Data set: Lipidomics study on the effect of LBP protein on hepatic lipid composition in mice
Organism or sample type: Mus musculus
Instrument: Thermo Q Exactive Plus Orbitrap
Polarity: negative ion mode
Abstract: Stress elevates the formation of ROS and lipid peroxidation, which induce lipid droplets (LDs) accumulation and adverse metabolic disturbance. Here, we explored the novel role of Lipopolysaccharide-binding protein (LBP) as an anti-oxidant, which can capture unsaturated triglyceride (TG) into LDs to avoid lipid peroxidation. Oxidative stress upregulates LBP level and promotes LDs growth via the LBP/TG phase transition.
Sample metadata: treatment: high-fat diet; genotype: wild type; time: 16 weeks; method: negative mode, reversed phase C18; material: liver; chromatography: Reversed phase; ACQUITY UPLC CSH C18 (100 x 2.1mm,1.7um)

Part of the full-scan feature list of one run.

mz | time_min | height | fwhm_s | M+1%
650.8642 | 6.26 | 1.2e5 | 178 | -
550.8600 | 6.26 | 9.6e4 | 165 | -
470.1946 | 6.26 | 5.9e4 | 7 | -
545.2001 | 6.26 | 5.3e4 | 8 | -
503.1581 | 6.26 | 4.8e4 | 16 | -
323.9762 | 6.26 | 4.3e4 | 63 | -
303.1427 | 6.26 | 4.3e4 | 87 | -
398.9093 | 6.26 | 3.9e4 | 32 | -
582.8773 | 6.28 | 2.3e5 | 171 | -
469.2184 | 6.28 | 9.4e4 | 8 | -
520.8470 | 6.28 | 8.7e4 | 25 | -
901.5395 | 6.28 | 7.8e4 | 9 | 78
519.2008 | 6.28 | 7.3e4 | 8 | -
538.1810 | 6.28 | 5.6e4 | 5 | -
507.8725 | 6.28 | 5.5e4 | 99 | -
443.2198 | 6.28 | 4.9e4 | 7 | -
236.1035 | 6.28 | 4.8e4 | 8 | -
209.0799 | 6.28 | 4.5e4 | 18 | -
530.8023 | 6.28 | 4.4e4 | 23 | -
351.2494 | 6.28 | 4.4e4 | 8 | -
606.1693 | 6.28 | 4.4e4 | 7 | -
666.7760 | 6.28 | 4.3e4 | 9 | -
566.8997 | 6.28 | 4.1e4 | 57 | -
283.2622 | 6.30 | 2.3e5 | 9 | 14
915.5928 | 6.30 | 9.0e4 | 5 | -
495.2178 | 6.30 | 8.8e4 | 7 | -
491.3561 | 6.30 | 7.1e4 | 12 | -
344.1328 | 6.30 | 5.7e4 | 12 | -
213.0134 | 6.30 | 4.1e4 | 43 | -
468.8318 | 6.33 | 6.5e4 | 124 | -
686.8341 | 6.33 | 5.3e4 | 100 | -
718.7868 | 6.33 | 4.7e4 | 44 | -
672.7925 | 6.33 | 4.6e4 | 86 | -
654.8027 | 6.33 | 4.3e4 | 36 | -
560.4324 | 6.35 | 1.3e5 | 7 | 54
602.4423 | 6.35 | 8.6e4 | 8 | -
225.8955 | 6.35 | 5.9e4 | 18 | -
239.9476 | 6.35 | 4.6e4 | 42 | -
560.8824 | 6.35 | 4.5e4 | 108 | -
260.7700 | 6.35 | 4.1e4 | 19 | -
885.4844 | 6.37 | 5.8e4 | 5 | -
310.8555 | 6.37 | 4.0e4 | 42 | -
453.9229 | 6.37 | 3.9e4 | 71 | -
734.8247 | 6.42 | 5.5e4 | 97 | -
243.0856 | 6.42 | 4.7e4 | 240 | -
301.5440 | 6.42 | 4.4e4 | 23 | -
590.4425 | 6.44 | 4.7e4 | 7 | -
923.5004 | 6.46 | 1.0e5 | 12 | 55
297.2050 | 6.46 | 5.9e4 | 32 | -
724.8679 | 6.46 | 4.1e4 | 74 | -
428.9587 | 6.48 | 4.2e4 | 112 | -
505.3291 | 6.50 | 1.4e5 | 15 | 30
587.2362 | 6.50 | 4.3e4 | 30 | -
604.4585 | 6.53 | 1.9e5 | 7 | 43
336.8564 | 6.53 | 1.1e5 | 4 | -
214.9923 | 6.53 | 5.4e4 | 20 | -
275.1117 | 6.53 | 3.9e4 | 23 | -
404.9264 | 6.55 | 5.3e4 | 55 | -
299.2206 | 6.55 | 4.2e4 | 59 | -
901.5386 | 6.57 | 5.6e4 | 9 | -
598.7898 | 6.57 | 4.3e4 | 24 | -
286.9677 | 6.57 | 4.2e4 | 51 | -
754.8205 | 6.57 | 4.0e4 | 21 | -
808.7674 | 6.57 | 3.9e4 | 17 | -
317.1581 | 6.57 | 3.8e4 | 24 | -
368.8865 | 6.59 | 1.3e5 | 212 | -
436.8743 | 6.59 | 1.2e5 | 173 | -
604.8682 | 6.59 | 7.3e4 | 124 | -
390.8893 | 6.62 | 1.2e5 | 218 | -
215.0638 | 6.62 | 4.4e4 | 35 | -
793.4978 | 6.66 | 1.9e5 | 7 | 44
470.8689 | 6.66 | 5.7e4 | 36 | -
506.8581 | 6.66 | 4.3e4 | 46 | -
363.9400 | 6.66 | 3.9e4 | 79 | -
867.5137 | 6.68 | 1.1e5 | 7 | 54
843.5120 | 6.68 | 4.2e4 | 9 | -
854.4915 | 6.71 | 4.4e4 | 8 | -
371.8983 | 6.73 | 8.3e4 | 44 | -
530.8625 | 6.75 | 1.8e5 | 280 | -
214.0127 | 6.75 | 3.9e4 | 70 | -
510.8778 | 6.77 | 1.0e5 | 112 | -
488.8902 | 6.77 | 8.6e4 | 26 | -
446.8283 | 6.77 | 3.9e4 | 12 | -
614.8245 | 6.77 | 3.8e4 | 47 | -
616.4581 | 6.80 | 1.9e5 | 8 | 32
642.4349 | 6.80 | 8.0e4 | 7 | -
234.1562 | 6.82 | 3.9e4 | 13 | -
769.4983 | 6.84 | 2.0e5 | 7 | 44
836.5608 | 6.84 | 7.2e4 | 8 | -
855.4980 | 6.87 | 1.1e5 | 11 | -
905.5131 | 6.87 | 8.7e4 | 7 | -
580.8622 | 6.87 | 4.5e4 | 41 | -
215.9858 | 6.87 | 4.4e4 | 43 | -
264.9326 | 6.87 | 4.0e4 | 83 | -
536.8188 | 6.89 | 5.7e4 | 206 | -
444.8879 | 6.89 | 5.5e4 | 76 | -
276.7972 | 6.91 | 1.9e5 | 106 | -
211.8808 | 6.91 | 1.8e5 | 218 | -
262.8778 | 6.91 | 9.0e4 | 18 | -
818.5501 | 6.91 | 6.0e4 | 9 | 48
604.8066 | 6.91 | 5.0e4 | 46 | -
248.0545 | 6.91 | 4.5e4 | 28 | -
901.5390 | 6.93 | 7.0e4 | 11 | -
244.8862 | 6.93 | 6.1e4 | 17 | -
843.5122 | 6.95 | 7.4e4 | 7 | -
515.8926 | 6.95 | 4.7e4 | 49 | -
384.8592 | 6.98 | 1.2e5 | 233 | -
225.8954 | 6.98 | 1.1e5 | 5 | -
229.8723 | 6.98 | 8.6e4 | 55 | -
233.9285 | 6.98 | 7.0e4 | 15 | -
526.8637 | 6.98 | 6.8e4 | 27 | -
386.8567 | 6.98 | 5.2e4 | 85 | -
215.0236 | 6.98 | 5.2e4 | 42 | -
430.9251 | 7.00 | 7.7e4 | 69 | -
453.9230 | 7.00 | 4.8e4 | 68 | -
325.9039 | 7.00 | 4.7e4 | 60 | -
902.5429 | 7.00 | 4.5e4 | 9 | -
734.7629 | 7.00 | 4.0e4 | 20 | -
546.8356 | 7.00 | 3.8e4 | 32 | -
831.4970 | 7.02 | 1.0e5 | 11 | -
308.9137 | 7.02 | 7.2e4 | 80 | -
232.9129 | 7.02 | 6.6e4 | 162 | -
830.4930 | 7.02 | 6.4e4 | 12 | -
380.8608 | 7.02 | 4.6e4 | 15 | -
333.9356 | 7.02 | 4.5e4 | 59 | -
608.8054 | 7.02 | 4.2e4 | 47 | -
254.9149 | 7.04 | 2.5e5 | 294 | -
536.8803 | 7.04 | 8.8e4 | 162 | -
503.8781 | 7.07 | 6.6e4 | 107 | -
404.8791 | 7.07 | 6.2e4 | 143 | -
325.8598 | 7.07 | 5.0e4 | 185 | -
433.8699 | 7.07 | 4.6e4 | 47 | -
446.8286 | 7.07 | 4.0e4 | 7 | -
656.8813 | 7.09 | 7.6e4 | 44 | -
792.7925 | 7.09 | 3.9e4 | 34 | -
521.9097 | 7.09 | 3.9e4 | 19 | -
858.5447 | 7.11 | 6.9e4 | 7 | -
624.8645 | 7.11 | 6.1e4 | 122 | -
856.5020 | 7.11 | 4.2e4 | 9 | -
571.8653 | 7.11 | 4.1e4 | 8 | -
574.4479 | 7.13 | 1.4e5 | 5 | -
452.8447 | 7.13 | 6.9e4 | 47 | -
390.8678 | 7.13 | 4.8e4 | 15 | -
412.8492 | 7.13 | 4.8e4 | 41 | -
375.8410 | 7.13 | 4.4e4 | 27 | -
209.1164 | 7.13 | 4.0e4 | 62 | -
862.5762 | 7.16 | 1.3e5 | 11 | -
473.3604 | 7.16 | 1.0e5 | 8 | -
874.5390 | 7.16 | 6.5e4 | 6 | -
375.8753 | 7.16 | 6.3e4 | 47 | -
704.4466 | 7.18 | 2.1e5 | 7 | 57
734.4571 | 7.18 | 1.2e5 | 5 | -
247.8079 | 7.18 | 1.1e5 | 30 | -
578.8652 | 7.18 | 7.4e4 | 91 | -
688.4514 | 7.18 | 6.4e4 | 5 | -
852.5454 | 7.18 | 6.0e4 | 5 | -
588.8337 | 7.18 | 5.8e4 | 14 | -
213.0134 | 7.18 | 4.4e4 | 46 | -
229.1789 | 7.18 | 4.0e4 | 62 | -
796.5139 | 7.18 | 3.8e4 | 9 | -
588.8943 | 7.20 | 1.9e5 | 144 | -
588.6873 | 7.20 | 5.3e4 | 55 | -
404.1020 | 7.20 | 4.0e4 | 23 | -
214.9888 | 7.20 | 3.8e4 | 12 | -
604.4584 | 7.23 | 1.4e5 | 5 | -
917.5338 | 7.23 | 1.1e5 | 5 | -
380.7113 | 7.23 | 7.4e4 | 24 | -
215.0666 | 7.23 | 5.2e4 | 69 | -
887.5003 | 7.25 | 1.2e5 | 5 | -
857.5130 | 7.27 | 9.6e4 | 11 | -
365.8833 | 7.27 | 7.7e4 | 11 | -
262.7670 | 7.27 | 7.1e4 | 7 | -
285.9065 | 7.27 | 6.9e4 | 62 | -
582.8059 | 7.27 | 5.2e4 | 35 | -
252.7758 | 7.27 | 4.8e4 | 22 | -
367.9038 | 7.29 | 2.3e5 | 210 | -
228.7967 | 7.29 | 9.8e4 | 11 | -
239.9475 | 7.29 | 9.2e4 | 7 | -
307.8540 | 7.29 | 6.8e4 | 19 | -
260.7699 | 7.29 | 5.6e4 | 5 | -
443.8279 | 7.29 | 4.9e4 | 20 | -
876.5552 | 7.29 | 4.5e4 | 5 | -
845.5282 | 7.31 | 6.5e4 | 7 | 52
537.8533 | 7.31 | 3.8e4 | 7 | -
664.4155 | 7.34 | 1.7e5 | 7 | -
361.8871 | 7.34 | 4.8e4 | 57 | -
572.1746 | 7.34 | 4.7e4 | 11 | -
694.4261 | 7.36 | 1.9e5 | 7 | 40
1438.7566 | 7.36 | 8.8e4 | 5 | -
728.4463 | 7.36 | 6.2e4 | 5 | -
498.9123 | 7.36 | 5.9e4 | 89 | -
692.8513 | 7.36 | 5.1e4 | 33 | -
257.2102 | 7.36 | 4.4e4 | 66 | -
396.8892 | 7.38 | 6.3e4 | 73 | -
411.8779 | 7.38 | 5.6e4 | 14 | -
336.9392 | 7.38 | 5.5e4 | 131 | -
392.8930 | 7.38 | 5.0e4 | 46 | -
560.8825 | 7.38 | 4.3e4 | 38 | -
324.2522 | 7.38 | 4.0e4 | 28 | -
734.4571 | 7.40 | 2.2e5 | 7 | 52
